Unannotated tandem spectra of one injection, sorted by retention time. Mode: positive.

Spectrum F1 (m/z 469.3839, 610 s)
60-100%: m/z 469.3865
5-25%: m/z 95.0827	111.1212	118.0897	177.0042	291.2235	323.3366	378.1661
0-5%: m/z 150.0880	415.1734

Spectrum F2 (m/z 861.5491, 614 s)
60-100%: m/z 415.1753	471.2354	527.2970
25-60%: m/z 528.2992	563.2279	581.2382	861.5461
5-25%: m/z 416.1755	472.2386	637.2968

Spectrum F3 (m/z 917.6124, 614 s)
60-100%: m/z 527.2991
25-60%: m/z 415.1736	471.2340	581.2357	637.2980
5-25%: m/z 528.2982	638.2994	675.3494	693.3614	731.4074

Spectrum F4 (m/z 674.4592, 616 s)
60-100%: m/z 674.4566
25-60%: m/z 239.0903	294.1326	335.2160	391.2799	422.2655
5-25%: m/z 335.2749	336.2186	421.2575	477.3256

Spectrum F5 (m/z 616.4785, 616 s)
60-100%: m/z 616.4850
25-60%: m/z 90.9780	213.0746	614.4738
5-25%: m/z 255.2146	297.1249	345.2197	363.2856	377.3506	455.3360

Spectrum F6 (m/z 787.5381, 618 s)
60-100%: m/z 124.0873
25-60%: m/z 728.5236	787.5418
5-25%: m/z 184.0707	184.0977	258.1568	359.0614	397.2726	457.2162	785.6705

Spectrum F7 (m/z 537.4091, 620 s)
60-100%: m/z 537.4075
25-60%: m/z 282.2788
5-25%: m/z 201.0448	255.1509	256.2507	280.8619	283.2803	315.1919	354.3351	371.1587

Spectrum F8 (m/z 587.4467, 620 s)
60-100%: m/z 177.0870
25-60%: m/z 193.1186	441.3173
5-25%: m/z 193.0462	211.0628	221.1139	309.2016	419.2407	469.3413	479.2542

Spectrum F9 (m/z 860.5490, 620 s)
60-100%: m/z 860.5508
25-60%: m/z 413.2148
5-25%: m/z 214.1349	271.1333	315.1566	321.2057	358.1734	371.1616	463.3408	856.5876

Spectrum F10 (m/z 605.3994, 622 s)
60-100%: m/z 605.4021
25-60%: m/z 233.1291	493.2758	493.4007	602.4393	603.4124	603.4640
5-25%: m/z 166.1630	262.0847	472.2841

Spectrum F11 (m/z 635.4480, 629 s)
60-100%: m/z 635.4477
25-60%: m/z 633.4299
5-25%: m/z 411.1954	504.2915	505.3689	521.3110	523.3214	632.3835	632.4309	633.5287

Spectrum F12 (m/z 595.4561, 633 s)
60-100%: m/z 595.4587
25-60%: m/z 310.3088
5-25%: m/z 153.0544	255.1518	265.1224	309.3199	365.7612	427.1062	449.2960	593.4343

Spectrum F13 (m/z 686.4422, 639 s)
60-100%: m/z 117.0898	603.5179	624.4794	683.4390	686.4363
25-60%: m/z 204.1311	205.1122	261.1611	369.7693	466.8249

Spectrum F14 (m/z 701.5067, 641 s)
60-100%: m/z 701.5025
25-60%: m/z 698.4604
5-25%: m/z 95.0865	242.8435	266.1908	377.1730	404.2771	445.1665	633.4261	699.4641

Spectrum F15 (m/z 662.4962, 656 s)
60-100%: m/z 662.4920
5-25%: m/z 125.1034	178.9905	214.1321	360.1176	420.3127	550.3738	551.3642	552.3563	553.3564

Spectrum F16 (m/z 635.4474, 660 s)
60-100%: m/z 633.4328	635.4482
5-25%: m/z 84.0450	170.0988	249.2102	270.9797	482.5297	482.5821	523.3195	524.3307

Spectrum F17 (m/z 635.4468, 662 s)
60-100%: m/z 635.4478
5-25%: m/z 521.3047	523.3197	524.3273	633.4305
0-5%: m/z 194.1151	381.7953	407.0103	407.8328	523.2137

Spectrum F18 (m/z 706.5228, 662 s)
60-100%: m/z 706.5199
25-60%: m/z 703.5096
5-25%: m/z 324.1436	371.1657	372.9832	482.2684	607.3795	702.5152	703.4279	704.9467

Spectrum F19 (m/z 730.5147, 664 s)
60-100%: m/z 157.1213	730.5162
25-60%: m/z 206.1384	459.1044	685.4275	686.4279	727.9650
5-25%: m/z 370.2164	381.3020	728.5065

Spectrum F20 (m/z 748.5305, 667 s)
60-100%: m/z 748.5316
5-25%: m/z 312.2345	410.1335	442.2729	577.3926	636.4000	637.4000	638.4187	688.5178	689.5082

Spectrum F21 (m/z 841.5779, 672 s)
60-100%: m/z 87.0438	203.1271	261.1681	287.1875
25-60%: m/z 229.1451	230.1458	258.1704	374.7445	648.4071	841.5851

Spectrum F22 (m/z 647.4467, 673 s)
60-100%: m/z 647.4479
25-60%: m/z 190.1211	229.0709	286.1418	322.1629
5-25%: m/z 149.0632	211.0644	304.1529	462.2721	491.3501

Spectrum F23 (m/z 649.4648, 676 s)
60-100%: m/z 647.4468	649.4640
25-60%: m/z 537.3419
5-25%: m/z 205.1242	211.0574	229.0815	286.1504	287.1492	304.1519	535.3309

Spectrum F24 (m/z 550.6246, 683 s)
60-100%: m/z 550.6232
5-25%: m/z 133.0839	142.9395	146.9143	158.9630	184.8861	263.2343	272.9626	343.1282	513.4033

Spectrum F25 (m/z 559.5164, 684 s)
60-100%: m/z 559.5182
25-60%: m/z 158.9674	226.9469	557.4449
5-25%: m/z 170.1145	421.3283	467.2520	490.3867	557.5025	557.5825

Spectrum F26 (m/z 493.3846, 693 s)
60-100%: m/z 381.2595
25-60%: m/z 493.3839
5-25%: m/z 88.9978	205.1124	254.8268	269.1346	283.2619	318.8015	379.8021	382.2619

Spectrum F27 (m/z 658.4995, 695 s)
60-100%: m/z 658.4977
25-60%: m/z 656.4839
5-25%: m/z 225.0750	432.2322	544.3604	546.3745	547.3782
0-5%: m/z 433.2484	525.7552	545.3574

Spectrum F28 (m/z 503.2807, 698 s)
60-100%: m/z 503.2823
25-60%: m/z 176.0688
5-25%: m/z 229.1846	233.0254	233.0770	356.2982	399.2368	455.3818	474.0299	501.4209

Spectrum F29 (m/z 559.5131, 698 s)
60-100%: m/z 559.5123
5-25%: m/z 95.0515	124.0891	148.9888	160.1100	218.9905	299.1563	469.1261	519.2571	556.4561

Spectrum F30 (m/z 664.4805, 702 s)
60-100%: m/z 664.4817
25-60%: m/z 83.0894	132.9882	226.9508	227.0864	229.1315	604.4583	617.4258	661.4691	662.4689

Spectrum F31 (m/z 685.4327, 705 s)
60-100%: m/z 685.4397
25-60%: m/z 226.9514	629.7740
5-25%: m/z 174.9404	216.9248	218.1034	222.9059	234.9780	272.9826	537.2720

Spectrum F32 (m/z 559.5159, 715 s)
60-100%: m/z 559.5206
25-60%: m/z 126.9782	158.9622	260.0809	457.2731
5-25%: m/z 90.9767	231.1517	341.6985	389.2992	514.3514

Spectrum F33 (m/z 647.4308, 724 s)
60-100%: m/z 608.4191
5-25%: m/z 80.9505	158.9680	200.8675	264.1807	279.0827	329.1385	609.4283	644.4554	645.4686

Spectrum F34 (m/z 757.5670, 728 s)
60-100%: m/z 757.5695
5-25%: m/z 124.0851	223.0815	301.8832	309.1168	341.1933	347.0399	365.2173	421.2227	612.4022

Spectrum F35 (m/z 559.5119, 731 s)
60-100%: m/z 559.5120
25-60%: m/z 515.3043
5-25%: m/z 183.0582	189.0147	284.8256	295.1918	311.2866	516.3334	557.4263	557.4718

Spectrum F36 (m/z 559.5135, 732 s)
60-100%: m/z 135.0059	158.9618	218.9204	559.5190
25-60%: m/z 81.0721	197.1609	209.0403	276.1779	371.1517	557.3523

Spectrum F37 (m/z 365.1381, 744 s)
60-100%: m/z 95.0866	157.1063	160.0400	184.8879	185.8907	259.0685	295.1000	324.3320	350.3245	363.1608

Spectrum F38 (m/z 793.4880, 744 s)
60-100%: m/z 793.4868
5-25%: m/z 200.1161	208.8105	227.2362	260.1382	329.9938	363.9529	373.3110	552.7956	790.5838

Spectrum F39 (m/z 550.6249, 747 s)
60-100%: m/z 550.6271
5-25%: m/z 80.9502	90.9833	101.0422	192.1399	296.3364	298.9805	321.2405	381.2518	449.4786

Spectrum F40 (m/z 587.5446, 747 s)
60-100%: m/z 587.5443
5-25%: m/z 140.9051	253.2676	325.1393	355.1109	371.1581	371.2308	585.4659	585.5700	585.6133

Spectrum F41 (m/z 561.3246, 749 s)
60-100%: m/z 559.3849
25-60%: m/z 559.5188	561.3237
5-25%: m/z 158.9694	176.0746	226.1201	242.8407	310.0085	465.0377	515.3255

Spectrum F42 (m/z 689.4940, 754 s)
60-100%: m/z 686.4399	689.4965
5-25%: m/z 216.9249	232.8943	236.9996	276.8092	369.1209	387.1638	685.4454	687.4463

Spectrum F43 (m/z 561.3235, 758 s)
60-100%: m/z 559.5136	561.3234
25-60%: m/z 559.3791
5-25%: m/z 222.9827	285.1352	339.1775	357.1520	494.3065	515.3555	519.3250

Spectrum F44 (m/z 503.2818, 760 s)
60-100%: m/z 503.2818
5-25%: m/z 145.0797	251.1190	301.1729	328.2270	358.1665	443.1352	445.2467	458.2722	501.3971

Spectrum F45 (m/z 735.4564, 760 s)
60-100%: m/z 735.4500
5-25%: m/z 200.1190	216.9252	226.9526	400.8317	401.0905	420.3294	433.1078	470.9764	733.4863

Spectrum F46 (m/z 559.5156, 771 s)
60-100%: m/z 559.5126
25-60%: m/z 117.0910	124.0909	158.9658	216.9184	263.1270	325.1314	354.1652	427.8301	513.4600

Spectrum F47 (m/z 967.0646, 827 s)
60-100%: m/z 922.0170
5-25%: m/z 448.8855	770.5610	784.6293	811.1255	814.6961	815.2068	846.0854	906.4198	927.3663

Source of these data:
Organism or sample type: Mus musculus
MS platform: maXis
Method: extraction ethanol-water (9:1); C18 positive ESI
Genotype: specific pathogen free
Health: healthy
Extract: ethanol-water (9:1)
Sex: female
Data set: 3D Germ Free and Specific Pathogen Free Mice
